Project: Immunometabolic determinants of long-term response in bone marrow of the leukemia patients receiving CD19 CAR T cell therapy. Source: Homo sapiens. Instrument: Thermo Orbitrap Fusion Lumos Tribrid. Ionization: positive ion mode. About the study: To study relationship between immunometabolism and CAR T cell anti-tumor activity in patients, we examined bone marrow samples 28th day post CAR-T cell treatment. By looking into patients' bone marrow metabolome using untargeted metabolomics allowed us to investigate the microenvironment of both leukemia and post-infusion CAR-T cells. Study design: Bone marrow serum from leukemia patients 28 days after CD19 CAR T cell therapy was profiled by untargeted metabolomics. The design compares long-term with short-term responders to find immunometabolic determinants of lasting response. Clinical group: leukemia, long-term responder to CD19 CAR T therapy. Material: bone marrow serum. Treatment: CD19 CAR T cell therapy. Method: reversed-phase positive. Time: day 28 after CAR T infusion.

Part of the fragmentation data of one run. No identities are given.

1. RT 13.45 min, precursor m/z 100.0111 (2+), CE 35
# mz;relative abundance
42.0337;335
43.0177;537
44.0129;292
55.0176;396
55.0540;999
58.0285;358
72.0441;411
72.0805;385
82.0648;268
178.2888;262

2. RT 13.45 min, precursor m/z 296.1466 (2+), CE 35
# mz;relative abundance
113.9632;387
190.8724;311
208.8828;462
213.8884;774
216.8905;161
231.8991;999
244.8850;226
256.0025;839
272.8798;196
273.0049;301

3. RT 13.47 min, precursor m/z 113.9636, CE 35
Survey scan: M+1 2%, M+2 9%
# mz;relative abundance
40.9871;112
42.0336;265
58.9975;89
71.0288;340
72.9368;240
80.0341;999
82.0134;71
89.0393;63
94.0447;116
100.0240;143

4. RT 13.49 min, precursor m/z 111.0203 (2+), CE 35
# mz;relative abundance
42.0337;426
72.9368;79
75.9350;107
87.0037;76
88.5028;999
97.5081;264
100.0108;325
113.9633;225
116.9615;623
134.9720;155

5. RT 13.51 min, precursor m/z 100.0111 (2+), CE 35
# mz;relative abundance
43.0177;272
44.0129;462
44.0493;264
55.0176;362
55.0540;999
56.0492;280
58.0285;378
72.0442;254
72.0805;364
83.0125;271

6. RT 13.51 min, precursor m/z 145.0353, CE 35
# mz;relative abundance
43.0176;71
60.9862;347
62.9288;999
78.9967;562
97.0072;388
99.0029;118
103.9552;137
104.0082;152
121.9657;204
122.0188;731

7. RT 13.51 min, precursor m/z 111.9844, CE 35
# mz;relative abundance
42.0337;999
58.9324;265
75.9351;824
85.9434;63
89.0018;55
89.0045;136
93.9456;126
98.0068;62
100.0108;755
102.9458;107

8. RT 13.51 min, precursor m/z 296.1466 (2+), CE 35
# mz;relative abundance
113.9634;346
149.6097;211
149.6203;200
190.8727;403
208.8832;532
213.8886;720
216.8907;184
231.8994;999
256.0032;321
273.0058;133

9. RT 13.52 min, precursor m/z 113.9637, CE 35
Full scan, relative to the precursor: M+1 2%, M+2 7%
# mz;relative abundance
40.9870;82
42.0336;218
71.0288;330
72.9368;395
80.0340;999
82.0134;84
89.0393;125
90.9473;96
94.0447;109
100.0239;131

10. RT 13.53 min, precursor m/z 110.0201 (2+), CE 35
# mz;relative abundance
42.0337;514
72.9369;309
87.0037;586
90.9474;99
96.0090;154
98.5117;192
112.9665;34
113.9633;999
131.9738;203
154.9898;48

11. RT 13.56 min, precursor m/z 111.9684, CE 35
# mz;relative abundance
42.0337;999
58.9324;236
70.9577;53
75.9351;810
85.9433;49
89.0017;64
89.0045;262
93.9455;163
100.0108;800
102.9459;108

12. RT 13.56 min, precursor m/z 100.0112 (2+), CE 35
# mz;relative abundance
43.0177;324
44.0129;410
44.0493;237
55.0176;376
55.0540;981
56.0493;223
58.0285;534
72.0440;346
72.0805;301
178.2879;999

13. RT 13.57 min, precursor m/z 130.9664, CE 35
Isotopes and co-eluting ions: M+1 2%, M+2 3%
# mz;relative abundance
42.0337;892
55.9342;36
72.9369;339
77.9985;202
78.9987;39
87.0038;344
88.0039;190
90.9473;122
113.9633;999
115.9636;143

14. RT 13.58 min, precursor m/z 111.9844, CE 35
# mz;relative abundance
42.0337;999
58.9324;235
75.9351;791
85.9434;64
89.0016;65
89.0046;140
93.9456;127
98.0070;89
100.0108;696
102.9459;102

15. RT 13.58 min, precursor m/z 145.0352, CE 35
# mz;relative abundance
43.0177;102
60.9862;418
62.9288;999
78.9967;676
97.0072;501
99.0029;145
103.9551;140
104.0083;182
121.9657;213
122.0188;875

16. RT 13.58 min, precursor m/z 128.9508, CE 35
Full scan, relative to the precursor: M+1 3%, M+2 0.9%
# mz;relative abundance
42.0337;787
55.9342;150
70.9415;323
77.0007;86
85.0065;298
86.0061;999
88.9520;151
94.0118;81
95.0113;150
111.9679;960

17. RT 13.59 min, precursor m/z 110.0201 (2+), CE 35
# mz;relative abundance
42.0337;503
72.9368;313
87.0037;563
90.9473;104
96.0090;153
98.5117;178
112.9664;30
113.9632;999
131.9738;198
154.9897;46

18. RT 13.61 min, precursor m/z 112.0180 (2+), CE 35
# mz;relative abundance
42.0337;253
58.9324;34
75.9351;142
88.5029;999
89.0046;45
97.5081;267
100.0108;300
116.9616;632
134.9720;184
178.2857;46

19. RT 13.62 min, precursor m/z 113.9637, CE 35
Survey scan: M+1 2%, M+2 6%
# mz;relative abundance
40.9871;85
42.0337;209
58.9976;96
71.0288;326
72.9368;330
80.0341;999
89.0393;72
90.9473;94
94.0447;83
100.0240;127

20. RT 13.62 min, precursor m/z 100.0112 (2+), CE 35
# mz;relative abundance
43.0178;309
44.0129;478
44.0494;249
55.0177;455
55.0540;999
56.0492;333
58.0285;704
72.0441;447
72.0805;368
178.2896;267

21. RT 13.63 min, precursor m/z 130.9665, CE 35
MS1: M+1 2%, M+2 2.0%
# mz;relative abundance
42.0337;854
55.9342;37
72.9369;360
77.9985;125
87.0038;521
88.0039;229
90.9474;121
97.0093;40
113.9633;999
115.9637;140

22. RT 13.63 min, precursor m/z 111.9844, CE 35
# mz;relative abundance
42.0337;999
58.9324;243
75.9351;854
85.9434;70
89.0016;111
89.0046;205
93.9456;164
98.0069;116
100.0109;571
102.9458;131

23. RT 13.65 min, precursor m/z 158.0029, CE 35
# mz;relative abundance
55.9342;103
60.9862;146
74.9374;81
75.9351;999
78.9967;557
93.9456;186
97.0072;495
106.9915;200
116.9616;264
125.0021;170

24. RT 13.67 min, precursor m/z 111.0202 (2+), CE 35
# mz;relative abundance
42.0337;464
72.9369;122
87.0038;137
88.5029;999
97.0092;119
97.5081;208
100.0108;267
113.9633;285
116.9616;533
134.9720;122

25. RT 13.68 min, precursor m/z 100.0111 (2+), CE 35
# mz;relative abundance
43.0177;446
44.0129;544
55.0176;488
55.0540;999
58.0285;546
72.0441;483
72.0805;396
82.0285;363
83.0125;305
178.2879;288

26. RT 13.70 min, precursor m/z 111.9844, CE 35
# mz;relative abundance
42.0337;999
58.9325;203
75.9351;733
85.9434;71
89.0017;71
89.0046;141
93.9456;143
98.0069;107
100.0109;556
102.9459;110

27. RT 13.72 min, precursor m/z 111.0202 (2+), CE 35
# mz;relative abundance
42.0337;574
72.9368;139
88.5029;999
97.0092;159
97.5081;388
100.0108;434
113.9633;343
115.9636;129
116.9615;604
134.9720;290

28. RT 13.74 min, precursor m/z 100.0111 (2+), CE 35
# mz;relative abundance
42.0337;355
43.0177;444
44.0129;425
55.0176;548
55.0540;999
56.0492;428
58.0285;564
72.0440;567
72.0805;458
83.0125;309

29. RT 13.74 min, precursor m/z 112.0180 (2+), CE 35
# mz;relative abundance
42.0337;235
75.9351;131
88.5029;999
89.0046;33
97.5081;254
98.0069;42
100.0108;237
116.9615;547
117.9591;39
134.9720;130

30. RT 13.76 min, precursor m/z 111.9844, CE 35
# mz;relative abundance
42.0337;999
58.9324;215
70.9576;106
75.9351;809
89.0015;142
89.0046;140
93.9456;153
98.0067;91
100.0108;494
102.9459;112

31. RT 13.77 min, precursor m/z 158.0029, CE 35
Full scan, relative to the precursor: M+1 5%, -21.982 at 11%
# mz;relative abundance
60.9862;223
74.9374;97
75.9351;999
78.9967;599
93.9456;133
97.0073;561
106.9917;238
116.9615;258
125.0022;129
134.9721;88

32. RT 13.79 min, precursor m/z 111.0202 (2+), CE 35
# mz;relative abundance
42.0337;436
72.9368;102
75.9351;103
87.0037;140
88.5028;999
97.0092;106
97.5081;179
100.0108;207
113.9632;246
116.9615;508

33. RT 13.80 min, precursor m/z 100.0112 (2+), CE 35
# mz;relative abundance
42.0337;359
43.0177;404
44.0129;457
55.0176;364
55.0540;999
56.0494;266
58.0285;601
72.0440;374
83.0123;333
178.2885;494

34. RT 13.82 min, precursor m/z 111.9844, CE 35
# mz;relative abundance
42.0337;999
58.9324;205
70.9575;108
75.9351;711
85.9432;104
89.0046;151
93.9456;129
98.0069;153
100.0108;553
102.9458;102

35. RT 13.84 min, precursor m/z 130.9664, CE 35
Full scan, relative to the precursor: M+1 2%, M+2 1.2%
# mz;relative abundance
42.0337;890
57.9346;54
72.9369;354
77.9985;210
87.0038;683
88.0040;375
90.9474;148
97.0092;74
113.9633;999
115.9637;208

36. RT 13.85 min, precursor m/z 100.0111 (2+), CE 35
# mz;relative abundance
42.0337;404
43.0177;635
44.0129;786
55.0176;701
55.0540;999
58.0285;834
72.0441;478
72.0805;490
83.0125;529
178.2898;982

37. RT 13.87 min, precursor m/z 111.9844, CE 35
# mz;relative abundance
42.0337;999
58.9324;216
70.9576;99
75.9351;723
85.9433;102
89.0045;125
93.9456;154
98.0068;117
100.0108;490
102.9460;104

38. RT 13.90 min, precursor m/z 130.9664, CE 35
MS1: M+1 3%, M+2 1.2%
# mz;relative abundance
42.0337;999
72.9368;401
87.0037;773
88.0039;114
90.9473;162
96.0090;230
97.0092;371
113.9633;971
115.9636;210
116.9715;74

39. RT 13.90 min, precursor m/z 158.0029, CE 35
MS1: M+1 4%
# mz;relative abundance
55.9342;106
60.9862;262
72.9369;154
75.9351;999
78.9968;672
93.9456;130
97.0073;682
106.9916;276
116.9616;210
125.0021;174

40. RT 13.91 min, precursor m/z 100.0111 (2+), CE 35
# mz;relative abundance
42.0337;427
43.0176;727
44.0129;695
55.0176;557
55.0540;999
56.0493;338
58.0285;784
72.0441;423
83.0126;348
88.5028;656

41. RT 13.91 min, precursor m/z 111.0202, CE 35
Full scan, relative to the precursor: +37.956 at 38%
# mz;relative abundance
42.0337;999
43.0370;87
57.9345;97
72.9368;299
75.9351;308
87.0037;272
88.0039;235
90.9474;121
97.0091;227
100.0108;197

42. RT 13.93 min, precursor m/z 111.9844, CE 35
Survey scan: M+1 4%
# mz;relative abundance
42.0337;999
58.9324;204
59.9300;110
70.9576;117
75.9351;711
89.0015;177
89.0046;175
93.9456;154
98.0068;224
100.0108;493

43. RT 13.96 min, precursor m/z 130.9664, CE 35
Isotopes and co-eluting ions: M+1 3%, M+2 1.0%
# mz;relative abundance
42.0337;962
72.9368;384
77.9985;128
87.0038;859
88.0039;379
90.9473;149
96.0090;65
97.0092;139
113.9633;999
115.9637;212

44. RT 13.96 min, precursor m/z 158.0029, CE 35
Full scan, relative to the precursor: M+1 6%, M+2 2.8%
# mz;relative abundance
55.9342;109
60.9862;321
74.9372;101
75.9351;999
78.9966;895
93.9455;153
97.0072;795
106.9915;275
116.9616;276
125.0021;178

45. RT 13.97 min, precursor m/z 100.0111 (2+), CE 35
# mz;relative abundance
42.0337;591
43.0177;798
55.0176;592
55.0540;922
58.0285;763
88.5029;395
149.5986;662
149.6085;999
149.6189;991
149.6288;640

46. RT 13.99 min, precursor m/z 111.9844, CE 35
# mz;relative abundance
42.0336;999
58.9324;167
59.9300;101
70.9576;155
75.9351;763
89.0016;171
89.0046;146
93.9456;155
98.0068;256
100.0108;471

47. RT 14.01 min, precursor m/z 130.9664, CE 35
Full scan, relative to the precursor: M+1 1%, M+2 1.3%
# mz;relative abundance
42.0337;942
57.9345;57
72.9369;371
77.9985;175
87.0038;863
88.0039;458
90.9473;148
97.0092;141
113.9633;999
115.9637;217

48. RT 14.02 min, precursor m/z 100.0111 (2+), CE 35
# mz;relative abundance
42.0337;594
43.0177;575
44.0129;536
55.0540;733
56.9645;440
58.0285;615
88.5029;865
149.6016;590
149.6116;999
149.6217;767

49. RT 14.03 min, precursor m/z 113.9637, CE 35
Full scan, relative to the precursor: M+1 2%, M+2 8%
# mz;relative abundance
40.9871;94
42.0337;183
55.9342;104
58.9976;84
60.0212;63
62.0236;66
71.0288;999
72.0276;131
80.0341;250
82.0134;96

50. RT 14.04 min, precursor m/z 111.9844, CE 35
# mz;relative abundance
42.0337;999
55.9342;115
58.9324;210
59.9300;115
70.9576;137
75.9351;653
89.0016;238
93.9456;156
98.0069;198
100.0108;329

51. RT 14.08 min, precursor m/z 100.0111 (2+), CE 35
# mz;relative abundance
42.0337;638
43.0177;643
44.0129;628
55.0176;482
55.0540;999
56.9645;636
58.0285;679
67.5097;376
88.5028;829
116.9615;388

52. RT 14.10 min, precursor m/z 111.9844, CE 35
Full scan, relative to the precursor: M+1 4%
# mz;relative abundance
42.0337;999
58.9324;180
59.9300;140
70.9576;129
75.9351;680
89.0016;224
89.0046;173
93.9457;156
98.0069;271
100.0108;278

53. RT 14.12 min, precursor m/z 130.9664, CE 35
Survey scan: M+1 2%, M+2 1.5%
# mz;relative abundance
42.0337;999
72.9369;412
87.0038;809
88.0039;179
90.9474;179
96.0090;318
97.0092;510
113.9633;976
115.9637;273
116.9715;93

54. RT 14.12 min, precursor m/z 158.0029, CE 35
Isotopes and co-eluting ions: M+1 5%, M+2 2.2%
# mz;relative abundance
55.9342;139
60.9862;247
75.9351;866
78.9967;999
80.9448;101
93.9456;179
97.0073;759
106.9916;391
116.9616;176
125.0021;183

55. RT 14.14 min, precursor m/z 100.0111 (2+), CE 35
# mz;relative abundance
42.0337;999
43.0177;580
55.0540;942
56.9645;694
58.0285;592
67.5096;582
88.5029;873
149.6074;682
149.6178;749
149.6278;443

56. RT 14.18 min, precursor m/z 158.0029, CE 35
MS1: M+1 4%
# mz;relative abundance
55.9342;184
60.9863;371
75.9351;973
78.9967;999
80.9447;138
93.9456;176
97.0073;979
106.9916;502
116.9616;244
125.0021;254

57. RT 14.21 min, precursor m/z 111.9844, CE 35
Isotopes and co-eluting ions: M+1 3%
# mz;relative abundance
42.0337;999
58.9324;188
59.9300;177
70.9575;113
75.9351;625
89.0016;367
89.0046;118
93.9456;153
98.0069;181
100.0108;254

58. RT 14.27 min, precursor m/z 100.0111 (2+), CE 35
# mz;relative abundance
42.0337;999
44.0129;306
55.0540;403
56.9645;888
58.0285;314
58.5044;325
79.0176;437
88.5029;615
149.6131;436
149.6233;313

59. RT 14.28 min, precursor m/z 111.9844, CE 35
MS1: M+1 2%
# mz;relative abundance
42.0337;999
56.9646;127
58.9324;194
59.9299;168
75.9351;608
89.0016;313
89.0046;187
93.9455;177
98.0069;349
100.0107;200

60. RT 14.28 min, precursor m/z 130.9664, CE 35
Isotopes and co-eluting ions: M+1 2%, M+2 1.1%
# mz;relative abundance
42.0337;999
71.9290;90
72.9369;427
77.9985;188
87.0038;909
88.0039;666
90.9473;194
97.0092;213
113.9633;998
115.9637;309

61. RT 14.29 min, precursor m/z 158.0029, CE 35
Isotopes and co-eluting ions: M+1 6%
# mz;relative abundance
60.9862;297
72.9369;136
75.9351;749
78.9967;999
80.9447;128
93.9456;201
97.0073;977
106.9916;408
116.9615;217
125.0021;262

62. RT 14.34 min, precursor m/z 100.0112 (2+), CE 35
# mz;relative abundance
42.0336;823
44.0129;258
55.0176;244
55.0540;327
56.9645;999
58.5043;326
67.5096;518
79.0176;400
88.0039;259
88.5028;736

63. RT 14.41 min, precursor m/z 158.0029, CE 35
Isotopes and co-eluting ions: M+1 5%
# mz;relative abundance
60.9862;259
72.9368;98
75.9351;569
78.9967;999
80.9447;110
93.9455;119
97.0072;887
106.9916;361
116.9615;122
125.0020;262

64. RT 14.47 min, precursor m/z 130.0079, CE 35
# mz;relative abundance
42.0337;816
72.9369;362
77.9985;239
78.9967;140
87.0037;994
90.9474;144
96.0090;93
97.0073;131
111.9680;91
113.9633;999

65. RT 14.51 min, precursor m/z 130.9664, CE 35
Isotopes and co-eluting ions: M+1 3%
# mz;relative abundance
42.0337;999
71.9290;155
72.9368;451
77.9985;151
87.0037;904
88.0039;769
90.9474;202
97.0092;250
113.9633;940
115.9637;352

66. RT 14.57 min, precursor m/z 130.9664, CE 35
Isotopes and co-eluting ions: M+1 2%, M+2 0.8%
# mz;relative abundance
42.0337;999
71.9290;188
72.9368;419
77.9985;194
87.0037;812
88.0039;760
90.9474;165
97.0092;262
113.9633;906
115.9637;376

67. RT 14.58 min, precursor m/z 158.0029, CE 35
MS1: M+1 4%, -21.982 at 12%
# mz;relative abundance
55.9342;121
60.9862;260
75.9351;637
78.9967;999
80.9447;141
93.9456;135
97.0073;870
106.9916;528
116.9616;161
125.0021;235

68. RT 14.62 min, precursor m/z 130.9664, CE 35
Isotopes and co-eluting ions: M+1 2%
# mz;relative abundance
42.0337;999
71.9290;187
72.9368;435
87.0037;791
88.0039;280
90.9473;189
96.0090;372
97.0092;740
113.9633;775
115.9637;400

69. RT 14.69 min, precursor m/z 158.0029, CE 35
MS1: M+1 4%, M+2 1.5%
# mz;relative abundance
55.9342;142
60.9862;292
72.9368;93
75.9351;414
78.9967;999
80.9447;147
97.0073;931
106.9916;434
116.9614;111
125.0022;290

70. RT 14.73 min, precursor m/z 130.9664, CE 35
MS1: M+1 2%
# mz;relative abundance
42.0337;999
71.9290;307
72.9368;450
77.9985;178
87.0037;804
88.0039;902
90.9474;196
97.0092;363
113.9633;819
115.9636;365

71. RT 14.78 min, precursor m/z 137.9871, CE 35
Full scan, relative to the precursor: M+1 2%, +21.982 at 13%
# mz;relative abundance
47.9258;21
55.9342;491
77.8985;26
78.9494;999
81.0697;29
96.9601;207
114.9706;589
137.9864;100

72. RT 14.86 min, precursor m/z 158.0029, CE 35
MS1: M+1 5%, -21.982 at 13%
# mz;relative abundance
55.9342;116
60.9862;281
72.9368;95
75.9351;425
78.9967;999
80.9447;170
93.9456;94
97.0072;952
106.9916;452
125.0021;272

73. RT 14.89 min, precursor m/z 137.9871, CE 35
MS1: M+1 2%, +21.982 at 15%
# mz;relative abundance
55.9342;417
61.9468;25
67.0540;22
67.9348;21
78.9494;999
81.0696;41
96.9601;250
114.9706;613
137.9865;99

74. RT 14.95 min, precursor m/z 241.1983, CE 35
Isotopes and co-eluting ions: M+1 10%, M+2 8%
# mz;relative abundance
43.0177;48
55.0540;45
67.0539;41
75.0258;999
81.0696;51
93.0363;759
95.0851;41
109.1007;34
115.0570;91
241.1974;36

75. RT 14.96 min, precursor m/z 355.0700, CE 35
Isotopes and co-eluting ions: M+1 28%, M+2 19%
# mz;relative abundance
61.0102;74
73.0465;999
74.0461;180
74.0499;128
91.0570;667
92.0566;142
92.0599;59
195.8849;52
268.9794;52
286.0100;168

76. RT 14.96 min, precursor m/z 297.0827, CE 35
# mz;relative abundance
52.0651;89
73.0465;999
91.0570;657
101.0229;95
225.0423;223
247.0900;111
266.9987;182
281.0503;259
283.0299;294
